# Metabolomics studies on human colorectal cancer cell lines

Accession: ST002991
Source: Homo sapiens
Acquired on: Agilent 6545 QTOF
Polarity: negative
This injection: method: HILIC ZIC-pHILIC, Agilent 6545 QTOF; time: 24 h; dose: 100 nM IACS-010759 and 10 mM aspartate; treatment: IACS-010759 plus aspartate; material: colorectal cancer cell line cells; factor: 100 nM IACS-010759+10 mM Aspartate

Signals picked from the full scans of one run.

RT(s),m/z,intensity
400,849.637,2.2e3
400,742.569,2.2e3
400,722.512,2.1e3
400,98.956,2.0e3
400,836.539,2.0e3
401,284.267,2.8e3
402,245.917,2.3e3
402,100.934,2.0e3
403,255.233,1.0e4
403,250.981,2.7e3
403,283.283,6.2e3
404,444.996,4.2e3
404,108.020,3.1e3
404,189.031,2.7e3
405,603.986,2.9e3
405,255.252,5.1e3
406,766.566,3.3e3
407,766.539,5.6e3
407,594.989,2.8e3
407,331.001,2.9e3
407,256.236,2.6e3
407,326.030,2.5e3
408,135.985,5.4e3
408,599.156,2.7e3
409,326.187,3.7e3
409,364.893,2.5e3
411,247.461,5.2e3
411,339.199,7.7e3
411,262.988,2.0e3
412,199.007,2.5e3
412,238.145,2.2e3
412,716.527,2.1e3
413,244.985,7.7e3
413,987.012,6.8e3
413,329.114,2.3e3
413,100.961,2.1e3
414,394.998,4.3e3
415,194.989,7.5e3
415,498.978,3.3e3
415,430.973,2.7e3
415,434.121,2.4e3
415,819.558,2.1e3
416,183.012,2.3e3
417,294.982,5.7e3
417,416.111,4.8e3
418,693.971,2.2e3
419,265.148,2.9e3
419,1007.001,2.3e3
419,389.077,2.9e3
420,339.221,4.0e3
420,312.171,3.7e3
420,603.986,3.2e3
421,416.089,8.2e3
421,180.989,7.5e3
421,141.924,3.5e3
421,295.002,2.6e3
421,994.935,2.1e3
421,181.006,4.1e3
421,250.979,3.3e3
422,111.000,3.4e3
423,325.204,7.4e3
423,195.005,4.0e3
423,245.004,4.0e3
423,96.009,3.3e3
423,94.005,3.1e3
423,876.678,2.7e3
423,130.993,6.7e3
423,344.999,3.8e3
423,1171.979,2.7e3
423,742.568,2.1e3
424,444.996,4.1e3
424,544.990,3.7e3
424,331.001,2.9e3
424,149.994,2.2e3
424,850.608,2.1e3
424,379.932,2.0e3
425,394.975,9.1e3
425,330.980,5.6e3
425,231.004,5.5e3
425,242.961,3.3e3
425,844.591,2.2e3
425,842.550,2.2e3
426,344.978,8.3e3
426,311.188,7.5e3
426,198.970,4.8e3
426,293.196,3.9e3
426,131.007,3.7e3
426,250.977,3.2e3
426,847.644,3.1e3
426,144.992,2.8e3
426,164.003,2.3e3
426,868.569,2.1e3
426,258.921,6.6e3
426,861.548,2.0e3
426,329.115,2.0e3
427,498.953,7.8e3
427,164.984,6.7e3
427,112.985,5.2e3
427,165.000,3.7e3
427,265.147,3.0e3
427,258.940,2.9e3
427,116.935,2.3e3
427,197.958,2.3e3
427,434.124,2.2e3
427,338.928,2.2e3
428,494.970,8.8e3
428,594.963,6.1e3
428,247.451,5.4e3
428,196.029,4.3e3
428,281.003,3.8e3
428,302.928,2.9e3
428,122.968,2.9e3
428,240.161,2.6e3
428,138.987,2.2e3
428,198.954,1.0e4
428,247.456,5.4e3
428,163.988,4.0e3
428,114.936,3.5e3
428,112.999,2.6e3
428,876.628,2.6e3
428,118.016,2.2e3
428,94.017,2.2e3
428,480.970,2.0e3
428,223.187,2.0e3
430,90.010,8.1e3
430,260.129,4.2e3
430,90.021,4.1e3
430,60.993,3.2e3
430,357.931,2.2e3
430,388.968,8.8e3
430,115.076,8.4e3
430,280.983,8.1e3
430,115.040,8.0e3
430,66.010,6.2e3
430,202.126,6.1e3
430,434.348,5.5e3
430,173.082,4.7e3
430,300.119,4.5e3
430,187.061,4.3e3
430,388.991,4.2e3
430,300.142,4.2e3
430,375.030,3.9e3
430,115.090,3.7e3
430,172.987,3.5e3
430,203.111,3.3e3
430,154.087,3.3e3
430,229.070,3.0e3
430,241.143,2.9e3
430,201.076,2.9e3
430,99.045,2.9e3
430,397.198,2.8e3
430,356.051,2.7e3
430,260.148,2.6e3
430,242.175,2.1e3
430,271.078,2.1e3
431,99.021,1.0e4
431,220.083,1.0e4
431,371.082,9.7e3
431,245.102,8.9e3
431,143.021,8.3e3
431,133.087,8.0e3
431,214.144,7.8e3
431,156.005,7.7e3
431,849.265,6.6e3
431,235.189,6.5e3
431,1030.353,6.3e3
431,211.098,5.7e3
431,101.060,5.6e3
431,173.045,5.3e3
431,236.111,4.9e3
431,129.055,4.8e3
431,200.130,4.6e3
431,148.044,4.6e3
431,143.035,4.5e3
431,127.040,4.5e3
431,87.008,4.0e3
431,117.056,3.5e3
431,284.150,3.4e3
431,240.098,3.4e3
431,142.051,3.3e3
431,273.094,3.2e3
431,333.100,3.2e3
431,309.101,3.1e3
431,285.134,3.1e3
431,290.991,3.1e3
431,347.118,3.1e3
431,233.103,3.0e3
431,131.035,2.9e3
431,1002.319,2.9e3
431,96.960,2.9e3
431,171.065,2.9e3
431,229.049,2.8e3
431,199.061,2.8e3
431,143.071,2.8e3
431,261.132,2.8e3
431,147.043,2.7e3
431,763.363,2.7e3
431,1052.336,2.6e3
431,157.051,2.6e3
431,1004.334,2.5e3
